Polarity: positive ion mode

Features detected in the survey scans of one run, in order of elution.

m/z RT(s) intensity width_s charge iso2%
147.986 1062 1.5e1 3 - -
548.526 1062 5.9e1 5 - -
651.655 1062 5.8e1 10 - -
522.507 1062 5.5e1 30 - -
677.674 1062 5.2e1 5 - -
559.501 1062 4.8e1 21 - -
718.733 1062 4.3e1 3 - -
701.669 1062 3.6e1 5 - -
217.108 1062 3.1e1 8 - -
495.470 1062 2.8e1 13 - -
752.704 1062 2.2e1 4 - -
452.425 1062 1.9e1 6 - -
642.601 1063 6.0e1 5 - -
549.521 1063 6.0e1 5 - -
645.608 1063 5.9e1 12 - -
553.560 1063 5.1e1 10 - -
510.509 1063 3.9e1 9 - -
558.507 1063 3.8e1 4 - -
544.486 1063 3.3e1 7 - -
492.452 1063 2.6e1 7 - -
758.756 1063 2.2e1 5 - -
769.727 1063 1.6e1 5 - -
479.438 1063 1.6e1 4 - -
513.429 1063 1.3e1 7 - -
451.407 1063 1.2e1 6 - -
617.579 1063 6.0e1 6 - -
663.664 1063 5.6e1 13 - -
551.537 1063 5.6e1 11 - -
716.696 1063 5.2e1 6 - -
585.514 1063 4.8e1 6 - -
583.613 1063 3.8e1 5 - -
581.580 1064 6.1e1 4 - -
669.629 1064 4.4e1 6 - -
512.527 1064 3.3e1 3 - -
752.529 1064 1.9e1 4 - -
499.401 1064 1.5e1 5 - -
686.647 1064 6.0e1 6 - -
545.478 1064 3.8e1 9 - -
584.523 1064 3.4e1 6 - -
686.462 1064 1.3e1 4 - -
536.514 1065 6.1e1 3 - -
547.500 1065 4.7e1 6 - -
655.605 1065 4.7e1 11 - -
599.537 1065 4.7e1 8 - -
401.302 1065 4.3e1 4 - -
653.581 1065 4.2e1 5 - -
478.436 1065 1.9e1 4 - -
747.549 1065 1.5e1 5 - -
764.548 1065 1.3e1 4 - -
623.633 1065 6.1e1 4 - -
690.688 1065 6.0e1 7 - -
575.538 1065 5.4e1 4 - -
696.686 1065 4.5e1 6 - -
682.633 1065 4.4e1 5 - -
158.970 1065 4.4e1 4 - -
519.468 1065 3.7e1 8 - -
671.619 1065 3.6e1 3 - -
508.489 1065 3.4e1 7 - -
385.302 1065 3.2e1 4 - -
691.668 1065 3.0e1 5 - -
500.522 1065 1.4e1 4 - -
517.440 1066 3.4e1 6 - -
498.506 1066 3.2e1 6 - -
484.387 1066 3.0e1 6 - -
503.432 1066 2.9e1 6 - -
501.415 1066 2.1e1 5 - -
493.463 1066 2.0e1 5 - -
483.479 1066 1.8e1 5 - -
553.554 1067 5.5e1 6 - -
684.630 1067 4.6e1 3 - -
613.551 1067 4.6e1 6 - -
670.626 1067 4.1e1 3 - -
557.479 1067 3.5e1 9 - -
556.471 1067 2.2e1 4 - -
555.451 1067 1.7e1 6 - -
700.560 1067 1.7e1 4 - -
674.667 1067 6.0e1 4 - -
523.500 1067 3.8e1 3 - -
542.568 1067 3.4e1 7 - -
490.418 1067 2.1e1 4 - -
651.671 1068 4.2e1 4 - -
312.892 1069 5.2e1 2 - -
265.880 1069 5.0e1 3 - -
139.929 1070 3.0e1 3 - -
163.993 1070 2.5e1 4 - -
139.469 1070 1.9e1 5 - -
201.010 1071 6.1e1 4 - -
130.010 1071 1.4e1 6 - -
124.960 1071 3.5e1 3 - -
126.970 1071 3.4e1 5 - -
396.741 1072 2.3e1 4 - -
283.923 1072 2.2e1 5 - -
341.812 1073 6.0e1 6 - -
165.986 1073 5.9e1 6 - -
370.846 1073 4.0e1 2 - -
260.897 1073 2.0e1 4 - -
217.867 1073 2.7e1 5 - -
280.927 1073 1.4e1 4 - -
224.991 1073 1.0e1 5 - -
102.015 1073 8.8e0 3 - -
